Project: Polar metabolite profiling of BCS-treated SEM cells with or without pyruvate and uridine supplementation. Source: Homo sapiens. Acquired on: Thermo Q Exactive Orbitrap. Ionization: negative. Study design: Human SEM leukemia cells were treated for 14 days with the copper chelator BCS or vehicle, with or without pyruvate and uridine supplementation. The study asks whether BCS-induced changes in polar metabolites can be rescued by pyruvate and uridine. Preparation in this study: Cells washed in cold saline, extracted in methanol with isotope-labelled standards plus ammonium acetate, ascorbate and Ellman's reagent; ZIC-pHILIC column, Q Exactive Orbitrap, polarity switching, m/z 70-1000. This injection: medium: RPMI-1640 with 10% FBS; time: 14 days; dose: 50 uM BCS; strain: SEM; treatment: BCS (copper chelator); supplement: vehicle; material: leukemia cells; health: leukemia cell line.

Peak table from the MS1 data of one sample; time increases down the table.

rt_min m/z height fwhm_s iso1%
11.72 306.015 8.9e4 8 -
11.72 617.956 8.6e4 12 23
11.72 235.027 6.4e4 3 -
11.72 345.058 6.3e4 12 -
11.74 321.008 2.2e5 11 -
11.75 186.965 6.7e4 11 -
11.75 432.986 6.7e4 11 -
11.75 89.010 5.9e4 12 -
11.77 220.940 1.3e6 8 4
11.77 210.972 9.7e5 12 -
11.77 270.939 3.4e5 11 -
11.77 110.970 3.0e5 14 -
11.77 298.917 3.0e5 6 6
11.77 148.955 2.3e5 12 -
11.77 128.968 1.3e5 11 -
11.77 132.995 9.8e4 11 -
11.77 306.926 9.2e4 8 -
11.77 175.017 7.8e4 8 -
11.77 402.926 6.3e4 8 -
11.79 289.949 1.6e5 11 -
11.80 287.953 4.0e5 12 -
11.80 200.965 3.7e5 11 -
11.80 209.976 2.4e5 11 -
11.80 290.947 2.3e5 9 -
11.80 312.943 1.1e5 9 9
11.80 202.941 1.0e5 9 -
11.80 199.098 9.5e4 78 -
11.80 278.999 7.1e4 26 -
11.80 138.988 6.2e4 6 -
11.80 144.945 6.2e4 14 -
11.80 200.953 5.7e4 6 -
11.82 366.927 3.1e5 11 20
11.82 146.025 9.9e4 128 -
11.82 365.931 7.7e4 11 -
11.82 276.072 7.2e4 9 -
11.82 201.040 6.9e4 14 -
11.82 376.894 6.7e4 8 -
11.82 153.990 6.2e4 6 -
11.84 611.148 3.0e5 12 27
11.85 588.076 3.1e5 10 15
11.85 108.004 2.2e5 34 -
11.85 281.015 1.4e5 20 -
11.85 246.062 1.3e5 9 -
11.85 348.917 1.2e5 11 27
11.85 118.041 1.1e5 139 -
11.85 175.033 9.6e4 21 -
11.85 269.943 9.0e4 11 -
11.85 175.017 8.8e4 9 -
11.85 198.954 8.8e4 21 -
11.85 228.051 7.7e4 8 -
11.88 143.108 1.1e6 25 -
11.88 617.155 2.1e5 10 26
11.88 204.999 1.8e5 18 -
11.88 452.083 1.5e5 9 -
11.88 92.022 1.5e5 167 -
11.88 614.151 9.4e4 12 -
11.88 309.964 7.3e4 6 -
11.88 305.069 7.2e4 7 -
11.88 208.938 6.5e4 9 -
11.88 167.038 6.5e4 11 -
11.88 108.992 6.3e4 31 -
11.88 193.008 5.7e4 51 -
11.90 116.983 1.0e5 32 -
11.90 143.035 7.9e4 49 -
11.93 138.971 2.1e5 6 -
11.93 197.912 1.6e5 37 -
11.95 409.043 3.6e5 15 16
11.95 129.019 9.9e5 11 -
11.95 198.986 2.8e5 101 -
11.95 257.981 1.7e5 3 -
11.95 118.942 1.6e5 12 -
11.95 492.932 1.6e5 7 20
11.95 261.073 1.1e5 12 -
11.95 205.160 1.1e5 70 -
11.95 247.057 9.0e4 10 -
11.95 390.036 6.9e4 14 -
11.95 197.971 6.4e4 25 -
11.95 322.078 5.7e4 12 -
11.95 201.077 5.7e4 29 -
11.98 112.988 4.0e5 18 -
11.98 194.928 3.8e5 8 -
11.98 197.977 3.8e5 17 -
11.98 216.909 2.9e5 9 -
11.98 138.971 2.6e5 6 -
11.98 391.033 2.6e5 12 -
11.98 272.992 2.0e5 8 -
11.98 197.974 1.4e5 6 -
11.98 252.915 1.3e5 5 -
11.98 408.047 1.0e5 11 -
11.98 199.134 8.7e4 87 -
11.98 398.968 8.3e4 10 14
12.00 463.004 2.3e5 7 17
12.00 186.005 2.3e5 14 -
12.00 174.938 1.1e5 8 -
12.00 272.041 1.0e5 10 -
12.00 98.956 8.7e4 8 -
12.00 111.020 8.3e4 49 -
12.02 602.907 7.6e4 11 21
12.02 317.936 5.6e4 10 -
12.03 504.930 6.3e5 15 27
